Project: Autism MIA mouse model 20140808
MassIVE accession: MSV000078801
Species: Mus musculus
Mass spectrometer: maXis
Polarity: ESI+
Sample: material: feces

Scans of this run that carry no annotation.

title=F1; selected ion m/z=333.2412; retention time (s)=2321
m/e,RelativeIntensity
333.237,100
331.210,31
299.707,31
240.271,30
299.249,29
299.193,24
241.284,24
166.070,23
176.153,22
297.947,22

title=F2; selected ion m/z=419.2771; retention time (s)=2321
m/e,RelativeIntensity
419.279,100
417.283,32
322.224,22
184.076,21
266.171,21
141.065,20
157.098,20
191.170,20
184.094,19
215.178,19

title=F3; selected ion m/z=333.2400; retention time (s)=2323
m/e,RelativeIntensity
333.239,100
299.196,58
110.091,24
221.817,23
299.699,21
179.137,20
331.219,19
177.083,18
317.251,17
155.048,17

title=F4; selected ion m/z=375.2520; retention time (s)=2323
m/e,RelativeIntensity
375.255,100
310.284,34
155.849,34
188.150,32
107.089,32
204.117,31
329.230,28
372.286,28
171.076,28
373.290,27

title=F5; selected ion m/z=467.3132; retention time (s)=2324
m/e,RelativeIntensity
467.313,100
465.271,60
465.318,58
449.307,37
447.276,35
419.269,32
464.290,29
411.327,28
294.317,26
344.304,24

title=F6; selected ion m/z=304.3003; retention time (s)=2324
m/e,RelativeIntensity
304.301,100
128.069,23
119.081,20
149.098,19
231.147,19
296.296,17
212.248,15
219.187,13
261.135,13
302.208,10

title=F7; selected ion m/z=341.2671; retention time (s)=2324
m/e,RelativeIntensity
341.266,100
339.238,35
339.275,27
319.252,27
339.330,25
205.207,24
243.004,24
153.101,23
275.105,23
184.073,23

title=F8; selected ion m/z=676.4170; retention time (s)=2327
m/e,RelativeIntensity
676.411,100
673.447,10
673.496,9
538.509,8
674.446,7
672.438,6
443.340,5
373.330,5
539.520,5
249.147,5

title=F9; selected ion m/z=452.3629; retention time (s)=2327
m/e,RelativeIntensity
452.357,100
413.260,75
449.271,67
450.332,64
450.282,59
133.935,58
187.044,56
432.819,55
435.355,53
124.946,52

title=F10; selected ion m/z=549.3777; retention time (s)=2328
m/e,RelativeIntensity
549.376,100
547.357,77
184.068,53
152.062,44
298.342,34
104.108,34
533.746,30
211.142,29
534.402,28
488.280,26

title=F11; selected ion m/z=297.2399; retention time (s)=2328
m/e,RelativeIntensity
297.242,100
77.005,38
150.982,36
172.109,36
113.964,33
295.267,27
281.159,26
211.099,26
277.202,25
295.201,24

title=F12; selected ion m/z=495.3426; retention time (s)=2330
m/e,RelativeIntensity
425.262,100
495.337,97
493.281,45
431.365,44
493.340,41
493.499,39
452.383,36
254.145,35
241.216,35
392.248,34

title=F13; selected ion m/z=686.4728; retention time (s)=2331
m/e,RelativeIntensity
686.468,100
164.009,55
281.246,39
148.123,37
524.468,36
547.458,35
423.382,35
523.479,35
641.528,34
621.367,32

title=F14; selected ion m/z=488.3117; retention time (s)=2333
m/e,RelativeIntensity
488.313,100
445.270,85
446.271,45
218.113,38
486.358,37
153.095,32
152.103,30
486.402,30
425.291,29
446.310,29

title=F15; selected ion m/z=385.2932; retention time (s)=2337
m/e,RelativeIntensity
383.243,100
190.173,80
303.239,80
382.295,80
350.310,76
163.123,75
321.244,75
157.102,73
110.927,71
173.081,69

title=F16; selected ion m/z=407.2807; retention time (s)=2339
m/e,RelativeIntensity
405.254,100
407.276,94
216.133,42
388.229,40
130.120,37
175.020,33
296.120,30
246.213,30
349.217,30
369.357,30

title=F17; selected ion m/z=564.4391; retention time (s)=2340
m/e,RelativeIntensity
564.437,100
548.412,52
561.408,37
562.422,33
561.497,28
522.399,27
532.359,27
497.326,26
520.382,22
477.189,22

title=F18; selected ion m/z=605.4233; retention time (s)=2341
m/e,RelativeIntensity
605.425,100
603.389,60
590.449,32
264.273,31
603.448,30
549.238,29
563.362,28
164.079,26
282.289,24
299.173,23

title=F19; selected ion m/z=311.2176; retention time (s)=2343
m/e,RelativeIntensity
311.218,100
292.264,34
121.028,25
253.195,25
309.248,18
268.101,16
96.059,15
145.092,15
190.884,14
228.227,14

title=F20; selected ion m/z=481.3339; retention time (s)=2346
m/e,RelativeIntensity
478.322,100
354.210,71
415.243,64
478.162,56
331.736,53
463.467,51
214.117,50
260.196,50
472.053,49
218.151,48

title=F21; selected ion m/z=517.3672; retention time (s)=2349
m/e,RelativeIntensity
517.360,100
515.347,61
514.662,35
216.132,32
515.376,31
137.058,29
179.068,29
506.426,28
214.114,28
219.154,27

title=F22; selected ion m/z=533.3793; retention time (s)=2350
m/e,RelativeIntensity
531.355,100
531.380,87
531.368,37
531.429,21
193.110,20
104.112,19
471.288,18
318.190,17
268.297,16
192.120,16

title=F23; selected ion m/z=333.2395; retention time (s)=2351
m/e,RelativeIntensity
333.237,100
331.225,83
171.023,17
270.065,17
151.114,16
134.071,16
249.133,16
139.032,15
250.903,15
175.093,14

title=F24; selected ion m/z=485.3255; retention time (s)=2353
m/e,RelativeIntensity
485.322,100
445.262,48
483.337,30
470.321,22
483.371,22
427.256,17
132.103,15
429.315,15
395.325,15
212.126,14

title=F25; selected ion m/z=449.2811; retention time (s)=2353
m/e,RelativeIntensity
431.267,100
219.157,82
449.281,76
447.302,45
432.260,44
406.055,38
387.183,35
433.283,34
207.174,33
267.164,33

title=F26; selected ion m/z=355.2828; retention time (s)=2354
m/e,RelativeIntensity
355.279,100
353.305,17
188.980,17
325.377,16
164.987,16
184.081,16
353.219,16
243.124,15
113.080,15
194.084,15

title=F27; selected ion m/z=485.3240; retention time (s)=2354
m/e,RelativeIntensity
485.323,100
187.035,50
445.273,46
347.195,40
483.342,32
321.268,22
189.119,21
301.026,20
447.276,20
482.363,19

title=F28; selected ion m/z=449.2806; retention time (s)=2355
m/e,RelativeIntensity
449.279,100
401.208,81
434.260,54
431.260,50
415.229,47
446.288,41
215.126,40
447.357,33
431.289,29
190.087,27

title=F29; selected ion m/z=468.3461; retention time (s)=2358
m/e,RelativeIntensity
466.328,100
468.343,72
456.277,49
425.304,32
155.012,30
294.312,27
423.288,27
465.337,26
198.044,24
253.284,24

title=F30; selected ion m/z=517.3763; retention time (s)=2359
m/e,RelativeIntensity
517.375,100
479.316,40
515.354,34
480.344,18
389.337,14
159.025,12
515.800,12
111.099,10
159.075,10
217.169,10

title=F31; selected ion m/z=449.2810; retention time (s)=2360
m/e,RelativeIntensity
431.272,100
190.087,66
449.277,63
202.122,50
432.297,44
433.255,42
434.253,41
401.223,36
402.227,36
374.188,34

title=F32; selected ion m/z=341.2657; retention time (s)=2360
m/e,RelativeIntensity
341.266,100
280.260,28
339.311,28
161.128,28
263.239,21
181.859,20
238.168,20
264.277,20
338.349,20
183.114,18

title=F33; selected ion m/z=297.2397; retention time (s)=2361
m/e,RelativeIntensity
297.241,100
235.152,32
249.981,30
184.092,21
144.147,20
295.218,19
283.124,18
158.967,17
264.245,14
231.056,13

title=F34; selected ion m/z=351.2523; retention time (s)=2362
m/e,RelativeIntensity
351.248,100
349.190,87
349.236,61
264.263,54
163.157,49
289.260,47
315.211,36
269.148,35
124.993,34
184.062,32

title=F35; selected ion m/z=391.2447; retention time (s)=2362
m/e,RelativeIntensity
391.246,100
389.230,56
149.021,47
303.241,28
373.196,28
389.307,26
331.213,25
376.218,25
388.324,25
389.263,25

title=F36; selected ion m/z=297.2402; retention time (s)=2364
m/e,RelativeIntensity
297.241,100
237.068,35
255.135,28
239.154,25
240.136,25
109.103,23
280.251,23
237.172,22
279.259,22
125.107,21

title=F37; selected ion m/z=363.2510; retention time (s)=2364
m/e,RelativeIntensity
363.249,100
298.043,14
361.243,13
321.316,13
131.834,12
158.962,12
159.120,12
251.048,12
361.148,12
162.031,11

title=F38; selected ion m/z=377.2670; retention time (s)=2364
m/e,RelativeIntensity
377.265,100
375.259,34
188.093,14
277.143,13
204.134,12
309.276,12
176.145,11
374.030,10
175.142,10
374.303,10

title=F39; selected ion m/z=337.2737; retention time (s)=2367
m/e,RelativeIntensity
337.274,100
335.159,21
150.102,14
264.189,13
305.258,12
263.245,11
324.965,11
335.115,11
142.118,11
335.243,10

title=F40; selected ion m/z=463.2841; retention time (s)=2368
m/e,RelativeIntensity
463.286,100
297.081,54
299.063,48
461.310,44
294.316,38
461.298,37
223.064,33
461.347,32
207.023,30
185.067,26

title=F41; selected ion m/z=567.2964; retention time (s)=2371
m/e,RelativeIntensity
567.292,100
565.448,30
564.440,26
565.377,21
550.434,15
391.212,13
189.231,12
548.407,11
216.153,11
206.088,11

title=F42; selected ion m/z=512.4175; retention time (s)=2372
m/e,RelativeIntensity
495.389,100
510.351,87
510.386,78
377.250,62
257.248,53
509.368,46
497.357,44
104.112,43
133.104,43
301.175,43

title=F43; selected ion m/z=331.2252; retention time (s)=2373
m/e,RelativeIntensity
331.224,100
240.266,4
240.911,4
329.235,4
68.962,4
248.892,3
289.336,3
125.097,3
307.362,3
329.283,3

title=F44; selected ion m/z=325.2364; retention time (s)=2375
m/e,RelativeIntensity
325.234,100
323.197,38
323.302,29
95.089,28
203.129,28
185.237,27
307.335,24
323.230,23
211.136,22
323.118,22

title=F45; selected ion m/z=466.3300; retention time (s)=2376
m/e,RelativeIntensity
294.311,100
466.327,90
463.289,68
451.369,64
463.324,52
300.244,38
166.059,36
295.306,35
464.314,35
176.076,35

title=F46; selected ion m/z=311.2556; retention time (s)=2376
m/e,RelativeIntensity
311.253,100
309.126,40
179.137,25
202.054,21
175.143,19
239.147,19
277.213,19
298.197,19
164.115,18
151.114,17

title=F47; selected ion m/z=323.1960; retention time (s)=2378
m/e,RelativeIntensity
323.198,100
135.116,22
321.266,15
126.053,15
320.147,14
158.203,14
162.086,13
259.130,13
291.156,13
188.060,12

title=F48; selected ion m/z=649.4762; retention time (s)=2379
m/e,RelativeIntensity
649.473,100
647.437,37
647.466,34
510.458,23
509.464,23
647.546,22
647.508,15
630.491,15
205.124,15
647.446,15

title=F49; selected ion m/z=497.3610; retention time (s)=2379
m/e,RelativeIntensity
497.357,100
431.357,62
453.330,54
495.332,46
432.356,40
484.331,40
350.757,34
147.091,33
194.084,32
372.140,32

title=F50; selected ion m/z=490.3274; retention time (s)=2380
m/e,RelativeIntensity
490.323,100
488.362,98
487.366,97
487.335,95
488.323,55
312.228,46
252.123,38
187.039,36
136.079,34
360.759,34

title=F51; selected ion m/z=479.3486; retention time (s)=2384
m/e,RelativeIntensity
479.352,100
440.359,37
477.331,29
477.300,28
439.360,26
421.349,20
476.334,20
150.138,19
135.121,18
425.066,18

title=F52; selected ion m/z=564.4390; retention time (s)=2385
m/e,RelativeIntensity
564.439,100
548.410,62
562.424,59
561.398,44
202.127,40
561.390,37
217.147,34
364.197,32
406.233,29
549.406,25

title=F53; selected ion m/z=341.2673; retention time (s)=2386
m/e,RelativeIntensity
341.267,100
204.996,7
339.249,7
338.271,6
184.083,5
304.712,5
339.183,5
287.163,4
328.055,4
298.919,4

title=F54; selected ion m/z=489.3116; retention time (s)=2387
m/e,RelativeIntensity
487.355,100
489.314,39
487.298,32
279.172,21
381.706,20
146.008,20
320.322,20
175.070,19
266.155,19
178.074,18

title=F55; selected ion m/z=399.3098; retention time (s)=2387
m/e,RelativeIntensity
399.312,100
202.125,82
332.220,43
340.348,40
379.316,38
345.178,37
397.242,37
387.193,35
132.085,34
198.088,34

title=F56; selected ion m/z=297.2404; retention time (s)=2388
m/e,RelativeIntensity
297.241,100
155.931,29
215.154,24
90.971,24
147.118,24
295.220,24
290.139,23
158.955,22
263.227,22
179.081,21

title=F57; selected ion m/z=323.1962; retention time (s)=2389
m/e,RelativeIntensity
323.196,100
321.238,44
133.076,38
263.227,33
152.140,32
308.253,32
237.138,30
321.298,29
174.896,25
276.164,23

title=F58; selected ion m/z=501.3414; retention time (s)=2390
m/e,RelativeIntensity
501.343,100
432.350,56
431.353,51
499.368,42
151.071,36
193.095,33
167.070,30
226.952,29
484.366,28
190.124,23

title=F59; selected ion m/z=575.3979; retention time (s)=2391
m/e,RelativeIntensity
575.401,100
575.395,89
573.403,43
146.121,30
535.288,28
169.079,24
553.349,22
560.494,22
258.778,20
526.955,19

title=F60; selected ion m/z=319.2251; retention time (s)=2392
m/e,RelativeIntensity
319.221,100
242.186,19
317.086,18
237.138,13
317.120,13
269.050,12
317.203,12
168.090,10
254.741,8
300.292,8

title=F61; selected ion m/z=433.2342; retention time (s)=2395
m/e,RelativeIntensity
433.231,100
335.255,29
431.338,16
430.337,16
313.275,15
294.934,11
151.095,10
165.113,10
317.198,10
431.375,10

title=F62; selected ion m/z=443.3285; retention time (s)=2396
m/e,RelativeIntensity
377.265,100
441.281,31
378.267,24
151.129,14
426.328,13
189.114,13
166.088,12
247.191,12
95.089,12
377.016,12

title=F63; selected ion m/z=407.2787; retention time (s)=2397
m/e,RelativeIntensity
407.277,100
405.366,26
195.125,15
405.251,15
393.246,15
341.266,15
387.215,15
405.304,15
335.254,13
264.264,12

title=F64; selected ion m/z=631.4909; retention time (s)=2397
m/e,RelativeIntensity
631.486,100
629.478,81
629.432,50
561.387,28
335.259,27
628.446,26
322.269,24
628.418,21
367.102,20
341.108,19

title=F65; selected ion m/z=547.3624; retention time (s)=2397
m/e,RelativeIntensity
547.360,100
545.372,60
545.382,28
319.671,24
413.320,24
263.122,23
221.119,23
502.568,23
392.267,21
482.298,20

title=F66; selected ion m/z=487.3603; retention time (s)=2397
m/e,RelativeIntensity
487.356,100
485.317,55
419.278,45
485.357,41
404.263,36
135.006,36
377.263,34
204.108,33
433.250,33
125.067,32

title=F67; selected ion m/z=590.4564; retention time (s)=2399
m/e,RelativeIntensity
590.454,100
574.424,88
389.346,59
236.992,55
202.123,44
575.423,41
467.234,39
227.857,36
205.098,35
496.316,34

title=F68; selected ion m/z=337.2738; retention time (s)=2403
m/e,RelativeIntensity
335.255,100
337.273,90
335.298,46
335.322,22
137.142,22
60.929,21
246.220,19
147.120,16
257.258,16
221.181,16

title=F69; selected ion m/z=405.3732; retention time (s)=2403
m/e,RelativeIntensity
405.372,100
403.250,36
270.314,19
387.245,18
139.072,18
400.231,18
343.227,18
185.224,17
111.044,16
403.291,16

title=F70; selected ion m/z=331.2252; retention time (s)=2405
m/e,RelativeIntensity
116.064,100
312.230,97
329.243,97
280.932,93
329.167,93
92.055,88
156.194,79
251.176,78
318.182,78
205.186,76

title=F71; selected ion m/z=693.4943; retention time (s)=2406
m/e,RelativeIntensity
691.470,100
691.379,55
690.508,46
548.513,44
550.531,41
439.275,40
553.552,40
265.104,39
184.075,37
202.138,37

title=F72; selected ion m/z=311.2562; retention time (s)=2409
m/e,RelativeIntensity
278.245,100
311.254,40
309.205,25
279.251,24
309.136,21
135.118,18
281.256,18
121.098,17
244.211,16
264.244,16

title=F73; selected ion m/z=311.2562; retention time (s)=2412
m/e,RelativeIntensity
311.257,100
279.249,65
308.221,61
309.125,46
138.112,45
278.257,43
278.253,39
285.272,37
223.098,35
245.150,31

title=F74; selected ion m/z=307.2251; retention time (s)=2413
m/e,RelativeIntensity
307.225,100
305.306,42
305.243,28
174.852,20
278.246,20
304.303,19
184.813,18
243.214,16
87.929,15
250.254,15

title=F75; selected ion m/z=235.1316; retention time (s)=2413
m/e,RelativeIntensity
235.132,100
182.995,38
233.104,35
156.048,30
205.104,27
233.180,26
176.969,24
213.074,22
132.981,16
161.045,15

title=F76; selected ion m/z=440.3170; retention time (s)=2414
m/e,RelativeIntensity
300.232,100
440.316,93
373.213,69
424.286,51
437.307,46
438.266,38
393.248,37
121.105,36
219.151,36
311.241,35

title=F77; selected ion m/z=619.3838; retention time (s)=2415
m/e,RelativeIntensity
617.564,100
616.551,88
617.473,74
617.507,73
541.259,64
543.265,64
616.394,63
541.275,62
617.428,62
109.100,61

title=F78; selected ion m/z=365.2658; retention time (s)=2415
m/e,RelativeIntensity
365.271,100
363.269,31
363.239,25
325.223,21
239.074,20
321.127,20
317.222,19
348.370,18
158.962,18
223.163,18

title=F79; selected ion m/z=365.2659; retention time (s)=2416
m/e,RelativeIntensity
365.261,100
363.240,62
363.281,47
363.250,27
166.211,25
363.317,25
150.128,23
263.195,22
281.693,22
224.100,21

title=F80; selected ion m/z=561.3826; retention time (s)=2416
m/e,RelativeIntensity
561.388,100
549.409,51
559.383,46
548.417,28
339.205,25
525.869,20
468.415,20
559.283,18
276.713,16
336.157,16

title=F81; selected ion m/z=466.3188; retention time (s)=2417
m/e,RelativeIntensity
466.317,100
463.408,38
463.307,35
463.273,29
464.346,23
425.299,23
464.308,22
173.029,21
165.824,20
200.106,20

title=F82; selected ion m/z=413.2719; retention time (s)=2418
m/e,RelativeIntensity
413.274,100
411.325,68
344.226,50
410.301,50
270.180,48
194.018,47
151.080,44
313.276,43
152.081,41
189.125,40

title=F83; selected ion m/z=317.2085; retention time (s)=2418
m/e,RelativeIntensity
317.210,100
261.144,36
251.255,30
307.125,29
193.132,24
297.261,23
315.281,21
247.184,21
276.329,19
315.168,16

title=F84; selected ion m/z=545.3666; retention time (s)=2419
m/e,RelativeIntensity
545.364,100
543.394,44
543.353,24
257.104,20
204.125,19
399.337,18
543.368,17
303.159,16
74.978,16
141.085,16

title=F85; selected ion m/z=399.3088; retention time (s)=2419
m/e,RelativeIntensity
399.305,100
397.256,25
397.176,16
397.292,16
335.262,14
371.304,14
315.221,13
370.285,13
283.257,12
317.222,11

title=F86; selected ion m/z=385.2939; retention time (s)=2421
m/e,RelativeIntensity
385.298,100
317.209,30
133.117,24
383.263,21
318.199,20
383.364,20
228.130,19
314.324,19
221.257,17
327.223,17

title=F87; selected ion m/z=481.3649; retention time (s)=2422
m/e,RelativeIntensity
481.366,100
479.347,56
469.993,19
232.140,17
269.135,15
437.264,15
110.102,15
397.308,14
271.213,14
255.154,14

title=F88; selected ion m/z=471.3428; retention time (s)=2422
m/e,RelativeIntensity
469.334,100
471.337,64
335.257,56
147.115,53
216.156,42
451.350,39
467.419,38
210.196,34
453.234,34
272.206,32

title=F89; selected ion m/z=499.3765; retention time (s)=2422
m/e,RelativeIntensity
497.350,100
431.350,89
355.315,69
484.306,67
432.361,62
485.307,56
496.320,54
429.331,47
168.074,43
151.070,38

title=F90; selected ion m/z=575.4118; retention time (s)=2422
m/e,RelativeIntensity
575.413,100
573.380,47
573.430,47
533.204,25
147.084,24
217.121,23
458.333,23
265.189,22
151.151,22
430.366,22

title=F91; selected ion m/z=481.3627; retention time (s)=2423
m/e,RelativeIntensity
481.360,100
479.350,54
437.254,23
230.154,23
415.273,18
216.135,18
441.330,18
479.250,18
350.061,17
215.951,16

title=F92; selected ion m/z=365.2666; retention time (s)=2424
m/e,RelativeIntensity
365.269,100
363.247,14
363.219,14
116.054,13
60.947,12
306.281,12
350.043,11
226.964,11
227.906,11
156.140,11

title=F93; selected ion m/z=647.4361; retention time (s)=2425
m/e,RelativeIntensity
647.440,100
350.174,38
645.467,32
509.462,28
607.393,26
630.477,24
336.259,22
645.446,21
336.154,19
349.172,17

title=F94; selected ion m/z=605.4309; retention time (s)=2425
m/e,RelativeIntensity
603.408,100
603.487,53
222.906,30
227.000,30
317.202,30
533.876,28
180.073,27
133.083,26
589.341,26
603.538,26

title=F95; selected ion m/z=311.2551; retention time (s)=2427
m/e,RelativeIntensity
311.252,100
309.209,47
279.232,39
145.092,32
130.075,31
113.097,29
234.159,29
309.131,28
175.160,27
213.141,26

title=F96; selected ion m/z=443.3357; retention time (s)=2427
m/e,RelativeIntensity
443.333,100
231.173,29
377.289,28
74.074,24
329.184,24
234.734,23
213.126,22
441.174,22
288.131,22
201.162,21

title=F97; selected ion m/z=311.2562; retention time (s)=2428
m/e,RelativeIntensity
311.256,100
309.207,46
280.177,32
281.216,31
227.060,29
229.126,29
261.241,28
233.192,25
288.036,25
175.033,24

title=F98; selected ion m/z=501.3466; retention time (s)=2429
m/e,RelativeIntensity
501.349,100
499.369,87
431.351,63
484.305,50
498.380,48
499.305,48
485.314,39
437.042,32
280.184,30
151.068,30

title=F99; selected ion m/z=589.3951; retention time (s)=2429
m/e,RelativeIntensity
589.392,100
441.380,35
561.388,32
587.417,30
559.340,30
586.456,26
481.373,25
128.984,23
546.427,23
231.165,22

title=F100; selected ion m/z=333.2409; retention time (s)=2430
m/e,RelativeIntensity
333.239,100
331.218,38
240.264,9
165.103,8
317.299,8
229.042,7
129.991,7
134.113,7
121.077,7
136.094,7

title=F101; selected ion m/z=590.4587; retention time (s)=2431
m/e,RelativeIntensity
574.420,100
590.453,77
575.441,45
588.424,41
588.374,40
575.415,39
202.123,38
532.315,37
576.594,35
195.006,34

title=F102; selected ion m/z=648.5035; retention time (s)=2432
m/e,RelativeIntensity
648.498,100
645.487,62
630.494,55
349.169,44
510.461,41
632.472,40
509.523,33
646.492,33
509.459,32
645.428,31

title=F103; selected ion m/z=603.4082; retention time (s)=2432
m/e,RelativeIntensity
603.406,100
195.100,42
601.477,38
601.394,28
396.920,26
435.970,26
158.962,26
547.324,24
600.188,23
281.290,22

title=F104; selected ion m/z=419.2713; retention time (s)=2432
m/e,RelativeIntensity
417.302,100
348.277,99
419.267,93
417.186,92
244.202,82
349.228,67
416.289,67
405.784,62
417.257,61
193.202,60

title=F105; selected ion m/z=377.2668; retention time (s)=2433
m/e,RelativeIntensity
377.269,100
181.047,35
375.243,34
240.037,33
335.188,31
307.265,25
207.153,23
375.141,22
219.033,20
375.207,18

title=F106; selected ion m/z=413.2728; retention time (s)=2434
m/e,RelativeIntensity
413.271,100
151.078,53
410.323,44
135.123,31
161.125,30
145.099,29
311.725,27
313.268,27
411.265,26
119.087,24

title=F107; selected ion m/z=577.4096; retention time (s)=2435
m/e,RelativeIntensity
577.406,100
575.410,91
575.467,22
574.336,22
146.123,17
301.088,17
302.220,17
387.214,16
511.383,16
555.846,16

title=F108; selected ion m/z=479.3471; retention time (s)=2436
m/e,RelativeIntensity
477.298,100
315.284,19
282.728,18
311.139,18
439.438,18
58.027,17
200.142,17
165.123,17
355.123,17
477.434,16

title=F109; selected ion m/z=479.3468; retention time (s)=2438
m/e,RelativeIntensity
477.295,100
479.351,88
477.347,30
123.124,25
401.222,24
228.143,24
433.904,24
354.202,23
462.527,23
173.128,22

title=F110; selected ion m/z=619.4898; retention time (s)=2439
m/e,RelativeIntensity
619.493,100
617.492,91
616.572,80
617.441,64
617.903,46
141.091,44
617.564,44
273.182,41
287.180,41
468.207,41

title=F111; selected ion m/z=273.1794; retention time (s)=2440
m/e,RelativeIntensity
273.179,100
135.008,33
158.194,33
257.191,27
237.150,26
227.087,21
234.150,13
270.883,11

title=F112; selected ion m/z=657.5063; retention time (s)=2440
m/e,RelativeIntensity
655.494,100
135.116,70
333.243,68
353.190,45
129.986,43
280.270,40
654.463,40
576.403,38
585.548,37
654.569,37

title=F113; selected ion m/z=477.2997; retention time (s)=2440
m/e,RelativeIntensity
477.300,100
475.327,52
475.360,42
147.154,23
474.329,23
113.099,21
174.137,20
301.213,20
311.034,19
455.829,19

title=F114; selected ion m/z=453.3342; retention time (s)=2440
m/e,RelativeIntensity
451.316,100
451.347,60
450.287,53
437.204,53
187.034,47
353.384,44
451.232,41
363.184,40
250.182,37
434.178,37

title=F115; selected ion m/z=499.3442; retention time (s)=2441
m/e,RelativeIntensity
497.367,100
484.304,92
372.212,61
242.136,49
497.405,46
201.137,45
497.335,44
430.332,44
429.328,43
201.116,38

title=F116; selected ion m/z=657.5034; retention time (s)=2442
m/e,RelativeIntensity
655.446,100
655.491,90
285.252,61
654.438,58
655.458,54
247.826,49
149.131,43
655.932,42
222.134,41
622.433,41

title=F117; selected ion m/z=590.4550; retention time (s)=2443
m/e,RelativeIntensity
590.457,100
574.423,69
576.423,25
588.441,20
555.908,20
587.407,20
301.210,18
317.241,18
588.887,18
335.232,16

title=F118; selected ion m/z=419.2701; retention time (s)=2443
m/e,RelativeIntensity
417.254,100
419.273,67
118.063,56
295.139,50
380.250,49
178.122,47
242.168,45
332.214,44
147.033,43
371.159,43
